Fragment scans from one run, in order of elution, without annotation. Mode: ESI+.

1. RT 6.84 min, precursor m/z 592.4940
(125.0002 2)
(128.0504 7)
(175.1508 4)
(197.9426 3)
(221.1225 6)
(248.1340 3)
(266.1450 2)
(298.3163 7)
(299.3173 10)
(301.0484 3)
(311.1931 2)
(312.3061 3)
(320.3470 2)
(321.2025 6)
(322.2066 4)
(343.2148 4)
(357.2864 3)
(383.0915 2)
(385.7601 3)
(398.3727 3)
(412.7446 3)
(414.7594 3)
(451.3860 3)
(464.4599 3)
(470.3620 2)
(474.6757 3)
(488.7578 3)
(524.1591 3)
(526.3382 3)
(536.6299 2)
(551.5792 3)
(589.3517 5)
(589.4157 4)
(590.4012 2)
(590.4822 4)
(592.4937 100)

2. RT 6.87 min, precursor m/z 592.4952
(113.0201 3)
(114.0654 4)
(127.0430 3)
(128.0465 4)
(133.1016 3)
(139.1018 3)
(174.9355 4)
(175.1008 2)
(175.1164 4)
(181.1357 3)
(183.0999 3)
(184.0702 4)
(188.0871 3)
(270.1547 3)
(298.3102 13)
(299.3131 10)
(310.0949 3)
(311.1501 3)
(321.2110 15)
(331.2238 5)
(354.2597 4)
(370.7500 2)
(395.2937 3)
(416.2514 3)
(423.2607 3)
(462.7807 4)
(489.4151 4)
(505.3462 3)
(528.0391 3)
(533.3900 3)
(549.4963 4)
(571.4728 3)
(572.6281 3)
(575.4836 5)
(590.4246 3)
(592.4916 100)

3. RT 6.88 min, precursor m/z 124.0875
(123.0562 100)
(123.0891 5)
(124.0409 6)
(124.0605 24)
(124.0863 16)

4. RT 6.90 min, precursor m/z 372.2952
(83.0866 9)
(87.0281 9)
(97.1038 7)
(125.0053 8)
(127.1514 8)
(135.1169 8)
(136.9300 8)
(147.0458 7)
(159.0515 7)
(160.9865 8)
(198.9706 4)
(229.0560 11)
(260.0170 3)
(261.1494 7)
(268.3018 18)
(283.2463 11)
(285.1164 5)
(285.1642 7)
(286.1861 6)
(303.1756 18)
(311.2906 12)
(313.2086 17)
(321.1841 12)
(326.2856 13)
(327.2982 9)
(330.0300 11)
(331.2089 25)
(333.1058 6)
(349.2182 5)
(355.2573 9)
(370.3673 30)
(372.2931 100)

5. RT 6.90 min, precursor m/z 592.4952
(140.0033 4)
(156.9362 3)
(175.1061 6)
(184.0685 4)
(215.0180 2)
(249.9839 5)
(264.2678 9)
(271.2155 3)
(274.0900 3)
(298.3077 18)
(299.3196 5)
(311.2065 5)
(312.0877 2)
(312.1817 3)
(318.9409 4)
(321.2123 9)
(322.2129 3)
(332.2233 3)
(367.3349 5)
(375.9554 5)
(404.1955 3)
(432.8020 3)
(434.7444 4)
(451.2021 3)
(478.3200 4)
(489.7578 4)
(512.1033 4)
(536.4370 3)
(537.2058 4)
(548.5475 3)
(549.7769 3)
(564.4298 3)
(574.5026 3)
(590.6832 3)
(590.7384 3)
(592.4960 100)

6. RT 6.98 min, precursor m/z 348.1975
(123.1173 5)
(124.1184 5)
(125.0484 4)
(127.0050 5)
(131.0514 4)
(147.1139 5)
(164.1149 4)
(170.1084 4)
(175.1440 3)
(203.1264 14)
(204.1479 6)
(211.0486 4)
(219.1752 100)
(220.1803 15)
(223.0322 4)
(227.1126 6)
(241.0408 4)
(253.1236 3)
(261.1740 3)
(273.1086 3)
(275.1080 7)
(279.0919 9)
(281.1478 4)
(291.1676 4)
(292.1709 4)
(298.1725 4)
(299.1518 4)
(317.1466 3)
(335.0840 3)
(335.1541 35)
(336.1573 7)
(337.1674 7)
(341.1216 4)
(341.1701 4)
(346.1742 3)
(348.1950 37)

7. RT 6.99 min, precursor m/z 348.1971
(104.0845 5)
(124.9927 4)
(127.0055 5)
(161.0941 5)
(175.1506 8)
(203.1461 27)
(204.1562 3)
(219.1310 4)
(219.1772 100)
(220.1787 24)
(245.1227 4)
(252.9969 4)
(257.0914 4)
(263.1293 3)
(273.1270 4)
(274.0697 3)
(280.9929 5)
(281.1519 5)
(282.1569 4)
(297.0912 4)
(305.1451 4)
(307.1653 5)
(309.1386 4)
(309.1786 4)
(313.1920 3)
(317.1401 10)
(323.1538 4)
(331.0334 5)
(335.1466 12)
(337.1531 3)
(348.1994 83)

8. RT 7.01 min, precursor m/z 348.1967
(127.0083 7)
(134.1052 10)
(160.0804 9)
(160.9650 8)
(163.0275 10)
(189.1299 10)
(203.1450 14)
(204.1444 6)
(219.1776 58)
(220.1788 10)
(224.1045 11)
(236.1154 8)
(259.1760 8)
(263.1322 6)
(286.2576 7)
(291.1189 6)
(295.1157 6)
(297.0848 10)
(303.0375 6)
(309.1415 12)
(317.1373 10)
(331.1915 8)
(333.2508 8)
(335.1133 13)
(335.1556 28)
(336.1274 8)
(336.1642 5)
(337.1736 10)
(348.1939 100)

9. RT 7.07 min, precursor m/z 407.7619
(86.0982 16)
(118.9206 12)
(136.9316 21)
(159.0513 10)
(163.0161 56)
(184.0782 20)
(274.1231 10)
(293.1813 11)
(295.1971 10)
(311.1515 15)
(311.1916 100)
(312.1938 21)
(313.2050 34)
(329.1996 25)
(330.2096 15)
(331.2159 87)
(332.2181 11)
(339.2245 14)
(343.1902 30)
(361.2077 17)
(367.1939 13)
(385.6953 10)
(385.7588 98)
(385.9913 10)
(386.1850 12)
(386.2595 38)
(386.7574 14)
(388.9117 12)
(394.7596 90)
(394.9746 12)
(395.2699 36)
(395.7003 10)
(395.7640 42)
(404.7767 14)
(405.2796 11)
(406.2586 24)

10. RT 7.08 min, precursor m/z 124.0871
(81.0514 26)
(124.0873 100)

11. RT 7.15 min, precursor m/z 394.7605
(86.0976 49)
(95.0786 17)
(146.9884 16)
(154.9869 17)
(189.0071 20)
(195.1215 17)
(198.9696 28)
(201.0452 18)
(201.1329 18)
(203.9651 24)
(219.9633 20)
(266.7059 25)
(267.1592 18)
(285.1673 27)
(303.1856 93)
(304.1870 33)
(325.1505 20)
(326.1636 18)
(329.1609 17)
(331.2197 98)
(332.2165 22)
(346.1862 22)
(349.1834 37)
(349.2258 28)
(367.1974 30)
(372.7492 43)
(373.2477 24)
(381.2893 18)
(381.7503 100)
(382.2500 29)
(386.7625 18)
(390.7632 33)
(391.2664 20)
(393.1518 18)
(393.2314 32)
(394.7556 39)

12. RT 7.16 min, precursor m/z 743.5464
(97.1027 4)
(118.9200 3)
(125.0009 7)
(146.9814 9)
(151.1546 4)
(176.1590 3)
(184.0757 100)
(185.0744 6)
(259.0164 4)
(264.2696 5)
(292.1027 3)
(341.3199 4)
(441.2347 3)
(450.3002 4)
(467.4509 4)
(479.3353 3)
(484.7184 4)
(504.3578 4)
(549.4944 6)
(550.4810 3)
(564.4192 3)
(571.4713 5)
(577.5236 8)
(580.5115 4)
(583.4032 4)
(605.5560 11)
(669.4595 3)
(695.4608 6)
(697.4890 5)
(728.5216 9)
(729.5336 4)
(732.5666 29)
(733.5672 5)
(734.5590 4)
(739.9643 4)
(740.5358 14)

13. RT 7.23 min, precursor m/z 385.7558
(83.0739 4)
(85.0595 6)
(86.0966 10)
(122.9960 5)
(163.0148 11)
(163.0225 13)
(172.9544 5)
(184.0724 5)
(198.9730 15)
(213.9467 5)
(216.9824 9)
(222.1926 5)
(259.0378 4)
(267.1643 7)
(295.1957 16)
(296.2046 8)
(303.1804 7)
(311.1425 6)
(311.1951 30)
(312.1902 19)
(313.2016 7)
(329.2031 24)
(330.2032 13)
(331.2184 100)
(332.2177 28)
(349.2214 9)
(350.2281 5)
(358.2246 5)
(365.1530 6)
(374.2582 5)
(385.7600 28)

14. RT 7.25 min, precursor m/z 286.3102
(86.1036 6)
(113.0609 7)
(235.9028 5)
(243.1214 6)
(259.2123 6)
(264.8934 5)
(271.1639 8)
(284.3040 12)
(286.3102 100)

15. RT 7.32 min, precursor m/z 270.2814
(145.0839 10)
(167.1445 6)
(215.1595 9)
(220.8894 7)
(229.0170 11)
(247.0547 7)
(270.2833 100)

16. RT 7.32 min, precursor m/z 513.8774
(81.0320 6)
(95.0860 4)
(163.0173 9)
(184.0779 6)
(237.1110 4)
(239.2390 38)
(240.2462 13)
(257.2476 14)
(309.3636 5)
(311.1426 5)
(311.1902 49)
(312.1900 6)
(313.2090 25)
(329.2026 11)
(330.2014 10)
(331.2177 43)
(332.2238 8)
(349.2238 8)
(385.6830 5)
(385.7598 100)
(386.2590 32)
(386.2990 5)
(386.7625 10)
(388.1199 5)
(394.7629 90)
(395.2639 44)
(395.7706 9)
(396.7715 5)
(406.2630 10)
(450.2969 6)
(476.3129 24)
(477.3112 8)
(478.3318 30)
(479.3308 7)
(504.3474 7)
(511.4136 6)

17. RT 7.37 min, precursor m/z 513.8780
(83.0865 9)
(87.0966 12)
(115.9676 6)
(123.1157 9)
(157.0401 6)
(163.0145 13)
(184.0734 10)
(201.0945 6)
(239.2414 20)
(257.2363 10)
(285.1838 10)
(295.7421 7)
(311.1918 39)
(312.1913 8)
(313.2070 25)
(329.2038 31)
(330.2081 8)
(331.2189 62)
(332.2187 15)
(340.2327 6)
(385.4015 6)
(385.7600 100)
(385.9945 7)
(386.2583 27)
(386.9319 9)
(388.2663 7)
(394.7602 83)
(395.2674 42)
(395.7706 21)
(419.2466 13)
(419.3050 7)
(476.3131 59)
(477.3198 17)
(478.3295 59)
(479.3359 20)
(483.3684 6)

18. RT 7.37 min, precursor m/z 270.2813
(84.9434 6)
(181.1757 6)
(189.1148 8)
(229.1795 8)
(270.2793 100)

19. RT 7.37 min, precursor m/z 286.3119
(85.1001 10)
(106.0738 17)
(128.0663 16)
(206.8897 7)
(238.8843 10)
(275.2507 9)
(284.2989 7)
(284.3298 5)
(286.3131 100)

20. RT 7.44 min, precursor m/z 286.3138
(89.0178 9)
(100.0801 16)
(139.0126 9)
(169.1958 10)
(243.2442 5)
(255.1375 16)
(268.2994 8)
(270.2417 14)
(279.0227 10)
(284.2334 10)
(284.2948 81)
(286.3113 100)

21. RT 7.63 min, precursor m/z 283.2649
(81.0688 36)
(83.0862 98)
(85.1043 48)
(97.0964 64)
(98.1039 56)
(109.0988 46)
(111.1169 50)
(115.0706 54)
(116.1080 50)
(126.1012 36)
(129.0902 58)
(135.1134 54)
(139.1083 38)
(143.1053 46)
(149.0826 54)
(149.1290 66)
(151.1492 40)
(153.1292 54)
(163.1492 84)
(167.1461 40)
(171.1634 36)
(180.8582 30)
(181.1600 100)
(183.0663 40)
(209.1966 62)
(223.2360 52)
(235.8618 48)
(241.2189 54)
(247.2449 90)
(250.7993 46)
(259.7183 72)
(265.2458 44)
(268.2520 46)
(269.2568 64)
(279.9092 50)
(283.2688 74)

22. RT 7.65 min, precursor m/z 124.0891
(84.9586 57)
(96.0425 17)
(106.0278 17)
(124.0887 100)

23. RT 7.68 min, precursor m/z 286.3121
(147.0277 14)
(147.0685 11)
(180.8085 10)
(180.9404 6)
(181.0651 6)
(196.9865 9)
(225.1152 11)
(263.8986 9)
(264.1635 11)
(270.2667 6)
(284.2975 38)
(286.3155 100)

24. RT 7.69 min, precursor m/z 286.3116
(148.1247 6)
(228.8883 4)
(243.9195 4)
(255.1423 4)
(259.2503 4)
(263.8937 4)
(268.2070 4)
(276.1493 5)
(280.9139 4)
(284.2940 29)
(284.6841 6)
(286.3109 100)

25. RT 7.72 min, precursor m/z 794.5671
(111.1169 5)
(117.0710 6)
(123.1191 7)
(129.0694 7)
(133.1032 10)
(147.1156 9)
(164.0077 7)
(184.0741 100)
(185.0533 5)
(185.0827 9)
(187.1543 5)
(268.0628 7)
(310.3179 6)
(343.3123 5)
(356.2948 6)
(478.3156 9)
(504.3412 6)
(579.5677 5)
(627.5204 5)
(651.5282 21)
(652.5354 7)
(653.5508 74)
(654.5542 36)
(655.5568 6)
(732.5602 6)
(747.4985 6)
(752.0171 6)
(754.5178 5)
(755.5062 9)
(762.1557 5)
(764.0399 5)
(790.5331 11)
(790.5742 16)
(791.5432 23)
(792.5576 16)
(794.5635 54)

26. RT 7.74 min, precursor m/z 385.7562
(85.0999 14)
(86.0975 21)
(95.0852 10)
(111.0486 11)
(137.0005 9)
(149.1359 13)
(154.9406 11)
(163.0188 20)
(184.0528 15)
(204.0675 11)
(213.9395 8)
(217.1612 8)
(217.9230 11)
(219.0294 8)
(229.1517 12)
(240.1611 10)
(258.0213 15)
(273.1467 9)
(282.3095 11)
(286.2581 8)
(291.1715 9)
(295.1988 8)
(311.1944 89)
(313.2046 37)
(314.2099 12)
(321.1943 8)
(327.1921 12)
(329.1971 78)
(331.2131 100)
(332.2166 26)
(333.2372 16)
(338.3485 20)
(343.2500 11)
(350.2313 12)
(361.2045 8)
(383.3183 14)

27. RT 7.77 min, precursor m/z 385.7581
(95.0906 9)
(107.0844 11)
(110.1049 6)
(125.0008 6)
(125.0864 6)
(146.9941 7)
(149.1324 7)
(159.1114 7)
(162.9508 11)
(163.0176 17)
(166.0648 6)
(166.1729 9)
(184.0747 6)
(198.9667 11)
(209.0936 6)
(216.9809 6)
(217.0112 9)
(221.1915 6)
(222.2367 6)
(231.2036 6)
(311.1175 6)
(311.1512 6)
(311.1915 57)
(312.1970 16)
(313.2031 25)
(329.2015 28)
(331.2166 100)
(338.3448 17)
(339.3434 9)
(349.2401 10)
(351.3180 8)
(366.3488 8)
(374.2628 7)
(374.7325 8)
(383.2770 7)
(385.7554 22)

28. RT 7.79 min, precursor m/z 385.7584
(77.0068 9)
(86.0979 23)
(95.0792 8)
(109.1047 23)
(125.0042 9)
(133.0981 6)
(137.1394 8)
(163.0131 10)
(164.0231 7)
(168.0540 8)
(184.0752 20)
(201.1641 6)
(258.0442 10)
(260.9768 6)
(271.9719 6)
(273.9969 6)
(281.2448 8)
(293.1849 13)
(300.1672 8)
(311.1561 21)
(311.1913 100)
(312.1903 12)
(313.1430 9)
(313.2051 21)
(314.1934 15)
(323.2980 11)
(329.2037 32)
(331.2191 60)
(338.3541 14)
(349.2298 14)
(354.2951 6)
(383.2675 12)
(383.3604 8)

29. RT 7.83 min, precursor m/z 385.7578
(109.1021 40)
(110.1040 10)
(125.0010 24)
(127.0966 13)
(133.1048 13)
(135.1170 13)
(151.1587 11)
(159.1151 7)
(161.1368 19)
(162.9496 17)
(163.0121 10)
(184.0631 10)
(189.0457 7)
(198.9737 8)
(228.1792 9)
(236.8468 9)
(240.0397 9)
(241.1149 9)
(283.2664 10)
(285.1856 10)
(293.0143 7)
(294.2849 10)
(311.1913 59)
(312.2005 8)
(313.2039 20)
(315.1959 9)
(328.1933 7)
(329.1977 35)
(331.2198 100)
(332.2328 8)
(338.3376 47)
(349.1941 7)
(366.3425 8)
(367.3416 17)
(368.3471 8)
(383.2770 19)

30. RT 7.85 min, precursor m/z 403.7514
(109.1020 100)
(113.9916 29)
(127.0948 29)
(137.1755 40)
(147.0833 24)
(147.1229 36)
(151.1475 25)
(162.9471 20)
(196.1290 41)
(197.9902 25)
(209.1339 30)
(243.2558 37)
(261.1501 28)
(277.1516 24)
(293.1809 21)
(303.2021 21)
(311.1933 55)
(313.2159 32)
(315.1664 35)
(329.2078 23)
(330.2062 37)
(331.2111 71)
(332.2197 26)
(334.0978 26)
(343.1862 56)
(354.2358 24)
(365.3334 34)
(381.2519 34)
(383.3365 30)
(384.3622 33)
(385.7573 35)
(386.2469 23)
(394.7488 44)
(395.2599 53)
(396.2732 26)
(401.3393 55)

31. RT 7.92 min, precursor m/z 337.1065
(204.1113 13)
(310.7663 11)
(320.3288 9)
(335.2061 14)
(335.2448 7)
(337.1036 100)

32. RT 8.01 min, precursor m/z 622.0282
(95.0872 4)
(165.0081 3)
(179.0418 5)
(206.9751 3)
(227.9316 4)
(229.9250 3)
(243.9341 3)
(251.7985 3)
(265.9461 5)
(267.9479 5)
(269.9454 3)
(270.8869 3)
(271.2050 4)
(289.9510 6)
(313.2310 3)
(315.2887 4)
(331.9527 5)
(332.9333 3)
(351.0049 4)
(351.9491 5)
(354.9142 3)
(375.2829 3)
(391.9685 3)
(396.7749 3)
(443.2500 4)
(453.3159 3)
(475.9801 4)
(476.0107 3)
(478.3255 4)
(520.0007 4)
(539.9948 3)
(548.5495 3)
(558.0345 3)
(619.3765 17)
(619.4296 10)
(622.0256 100)

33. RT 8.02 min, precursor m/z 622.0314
(162.9468 5)
(186.9660 4)
(188.0183 4)
(219.9845 7)
(229.9224 4)
(242.9346 5)
(248.9204 6)
(261.0076 5)
(269.9390 5)
(272.9350 4)
(286.9598 4)
(290.9441 4)
(311.9358 7)
(329.9523 4)
(331.9579 5)
(334.9338 4)
(357.9303 4)
(366.0712 7)
(391.9855 5)
(418.3931 4)
(423.3390 5)
(431.0659 7)
(435.9781 5)
(441.2668 6)
(444.1945 5)
(475.9899 10)
(476.7358 4)
(477.3027 4)
(478.0040 4)
(493.9954 4)
(504.3517 5)
(540.0041 6)
(573.4006 7)
(592.4263 4)
(619.3474 10)
(622.0264 100)

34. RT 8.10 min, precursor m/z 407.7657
(81.0691 13)
(86.0991 26)
(163.0203 18)
(184.0745 30)
(224.9269 10)
(234.0042 10)
(239.9974 12)
(265.2596 12)
(271.9863 11)
(278.1461 10)
(293.1776 19)
(310.3094 10)
(311.1946 88)
(312.1968 22)
(313.2002 13)
(313.2581 12)
(326.2805 11)
(329.2026 73)
(331.2182 57)
(332.2099 12)
(334.1662 10)
(341.1403 13)
(354.7296 12)
(371.1691 13)
(385.7555 75)
(386.2579 30)
(386.7072 14)
(387.2596 12)
(387.7537 12)
(394.7200 13)
(394.7654 100)
(395.2650 22)
(396.2717 16)
(401.8552 11)
(403.7646 21)
(407.7610 10)

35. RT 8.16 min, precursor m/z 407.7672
(86.0981 26)
(163.0189 11)
(171.1385 6)
(172.9493 6)
(181.0248 11)
(187.0104 8)
(198.9690 6)
(209.0661 6)
(222.0651 7)
(233.0327 6)
(245.0824 6)
(281.1111 6)
(293.1796 16)
(303.1731 6)
(311.1903 100)
(312.1921 9)
(313.1997 15)
(329.2013 17)
(331.2172 32)
(338.1593 8)
(339.1726 6)
(340.2394 8)
(349.2153 9)
(357.1734 6)
(359.1722 7)
(367.1983 9)
(368.1947 6)
(375.6646 6)
(386.1994 7)
(386.2574 12)
(394.7508 16)
(394.9865 7)
(395.3160 7)
(395.7720 11)
(405.7717 6)
(407.7627 8)

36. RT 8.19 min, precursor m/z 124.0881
(116.9710 20)
(124.0875 100)

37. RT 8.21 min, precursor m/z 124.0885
(102.9571 9)
(124.0869 100)

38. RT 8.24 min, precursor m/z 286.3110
(116.9694 8)
(119.9747 14)
(139.0055 10)
(243.8818 9)
(251.9130 8)
(263.8893 7)
(268.3039 10)
(279.8856 6)
(279.9000 9)
(286.3102 100)

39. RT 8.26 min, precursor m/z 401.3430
(86.0963 14)
(93.0696 5)
(104.1039 6)
(136.9328 6)
(137.1305 5)
(153.0905 6)
(154.9420 9)
(157.1027 7)
(159.0811 5)
(176.1174 7)
(184.0791 7)
(198.9688 10)
(205.1950 8)
(211.1513 6)
(212.1569 6)
(230.2060 5)
(231.0908 6)
(265.7772 8)
(278.1581 6)
(311.1836 16)
(329.2032 17)
(337.1988 9)
(339.2248 14)
(342.2256 9)
(344.1850 5)
(351.0087 6)
(357.2379 11)
(359.2640 6)
(368.2799 6)
(371.8310 6)
(378.7509 7)
(379.7497 6)
(383.3324 14)
(387.7574 6)
(399.7742 10)
(401.3413 100)

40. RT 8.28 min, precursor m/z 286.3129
(83.0842 7)
(220.8714 12)
(243.2856 5)
(243.8829 8)
(247.1393 12)
(271.0245 7)
(279.9062 13)
(281.9001 8)
(286.3112 100)

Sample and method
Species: Mus musculus
Mass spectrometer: Bruker impact HD (Q-TOF)
Run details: material: fetal brain; time: embryonic day 17.5
Dataset: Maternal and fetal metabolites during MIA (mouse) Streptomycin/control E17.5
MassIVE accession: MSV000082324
